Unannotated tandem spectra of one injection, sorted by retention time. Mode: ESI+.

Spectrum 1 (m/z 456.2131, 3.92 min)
mz[97.0638]=57
mz[110.9423]=52
mz[112.0441]=57
mz[127.0895]=76
mz[151.0739]=82
mz[173.0967]=50
mz[184.0124]=53
mz[262.1235]=51
mz[272.1758]=69
mz[279.1394]=236
mz[280.1467]=153
mz[281.1456]=93
mz[283.1256]=77
mz[287.1265]=59
mz[293.1596]=59
mz[316.1656]=88
mz[454.1542]=52
mz[456.2139]=1000

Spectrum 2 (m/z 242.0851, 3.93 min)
mz[84.9579]=198
mz[113.9666]=93
mz[114.9523]=90
mz[122.0665]=105
mz[131.0827]=122
mz[141.9593]=93
mz[157.0194]=192
mz[164.0354]=128
mz[180.0179]=146
mz[180.0631]=160
mz[185.9848]=131
mz[187.0622]=99
mz[194.0822]=143
mz[197.0471]=108
mz[201.0462]=105
mz[202.1058]=117
mz[212.0897]=312
mz[242.0847]=1000

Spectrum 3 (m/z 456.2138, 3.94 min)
mz[97.0773]=102
mz[120.0833]=41
mz[141.1045]=59
mz[151.0752]=68
mz[155.1183]=63
mz[171.1007]=43
mz[211.0966]=48
mz[234.0609]=45
mz[252.1238]=42
mz[266.1111]=69
mz[272.1374]=91
mz[273.1429]=106
mz[278.1776]=68
mz[279.1352]=164
mz[280.1356]=88
mz[316.1599]=68
mz[342.9843]=40
mz[456.2137]=1000

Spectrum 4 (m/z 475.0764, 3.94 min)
mz[132.1025]=120
mz[137.0214]=109
mz[155.0257]=460
mz[156.0307]=109
mz[157.0220]=231
mz[161.0676]=115
mz[179.0701]=128
mz[180.0797]=122
mz[184.9877]=99
mz[212.0522]=157
mz[242.0117]=103
mz[290.0964]=192
mz[307.1292]=136
mz[330.0484]=103
mz[454.1975]=214
mz[456.2142]=262
mz[472.2085]=161
mz[475.0781]=1000

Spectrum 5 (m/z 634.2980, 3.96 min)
mz[121.0706]=166
mz[137.0574]=142
mz[186.1290]=139
mz[193.0859]=239
mz[214.9740]=136
mz[215.0905]=166
mz[291.1747]=130
mz[400.1049]=133
mz[407.1458]=157
mz[440.2628]=193
mz[456.2105]=160
mz[458.2669]=1000
mz[459.2760]=227
mz[541.2911]=181
mz[563.9753]=145
mz[580.7067]=175
mz[630.8900]=154
mz[634.3004]=997

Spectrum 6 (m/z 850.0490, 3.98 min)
mz[132.9974]=68
mz[147.0057]=81
mz[213.0426]=68
mz[245.9335]=92
mz[269.1333]=77
mz[294.1372]=92
mz[328.1512]=71
mz[369.9590]=66
mz[451.9436]=91
mz[495.2768]=73
mz[521.9639]=64
mz[639.7080]=92
mz[662.2397]=66
mz[675.9860]=104
mz[807.9952]=1000
mz[808.9959]=234
mz[810.5291]=66
mz[850.0388]=124

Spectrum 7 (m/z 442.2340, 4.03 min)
mz[134.0986]=55
mz[141.1017]=107
mz[142.1133]=58
mz[149.0680]=99
mz[163.0751]=74
mz[182.0634]=193
mz[222.1153]=78
mz[224.1302]=58
mz[260.1750]=116
mz[265.1545]=941
mz[266.1559]=240
mz[277.1544]=536
mz[278.1557]=183
mz[321.1460]=1000
mz[322.1506]=110
mz[362.1016]=68
mz[440.2168]=55
mz[442.2377]=979

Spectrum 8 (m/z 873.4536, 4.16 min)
mz[153.1011]=23
mz[186.0903]=30
mz[428.2540]=42
mz[432.1192]=22
mz[448.2204]=861
mz[449.2228]=192
mz[450.2376]=1000
mz[451.2390]=287
mz[452.2453]=26

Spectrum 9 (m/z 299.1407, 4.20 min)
mz[85.0273]=190
mz[144.1039]=45
mz[184.0679]=46
mz[197.1096]=123
mz[211.0867]=46
mz[211.1220]=85
mz[212.1284]=65
mz[223.1016]=43
mz[225.1042]=188
mz[237.1062]=44
mz[239.1166]=86
mz[241.1441]=162
mz[243.1425]=48
mz[254.0981]=48
mz[255.1278]=60
mz[271.1065]=46
mz[271.1444]=74
mz[299.1404]=1000

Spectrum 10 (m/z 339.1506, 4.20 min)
mz[85.0675]=100
mz[93.0684]=107
mz[117.0534]=114
mz[122.0957]=88
mz[134.0962]=88
mz[140.9644]=88
mz[156.0305]=88
mz[201.0701]=165
mz[214.0638]=105
mz[221.1165]=140
mz[228.0719]=151
mz[246.0731]=98
mz[258.0696]=558
mz[274.1415]=102
mz[276.0818]=370
mz[277.0904]=140
mz[286.0852]=91
mz[339.1536]=1000

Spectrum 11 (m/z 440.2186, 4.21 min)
mz[122.0370]=43
mz[125.0698]=42
mz[135.0807]=37
mz[148.0559]=35
mz[163.0750]=142
mz[212.0462]=44
mz[226.1319]=59
mz[243.1385]=95
mz[252.1233]=788
mz[253.1262]=187
mz[256.1467]=109
mz[260.1771]=135
mz[279.1338]=44
mz[279.1701]=49
mz[293.1524]=36
mz[424.2185]=42
mz[438.2032]=244
mz[440.2206]=1000

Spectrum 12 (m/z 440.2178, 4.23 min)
mz[125.0706]=22
mz[133.0646]=25
mz[135.0814]=32
mz[151.0750]=20
mz[163.0752]=57
mz[182.0648]=23
mz[212.0475]=32
mz[243.1380]=52
mz[244.1376]=19
mz[245.1286]=43
mz[252.1237]=641
mz[253.1279]=58
mz[256.1440]=117
mz[279.1429]=21
mz[281.1490]=29
mz[424.2237]=42
mz[438.2048]=154
mz[440.2191]=1000

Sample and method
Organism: Homo sapiens
Acquired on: maXis 4G
Preparation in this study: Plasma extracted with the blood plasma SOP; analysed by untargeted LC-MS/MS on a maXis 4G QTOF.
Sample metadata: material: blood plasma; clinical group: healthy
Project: Nobel twin study blood plasma
MassIVE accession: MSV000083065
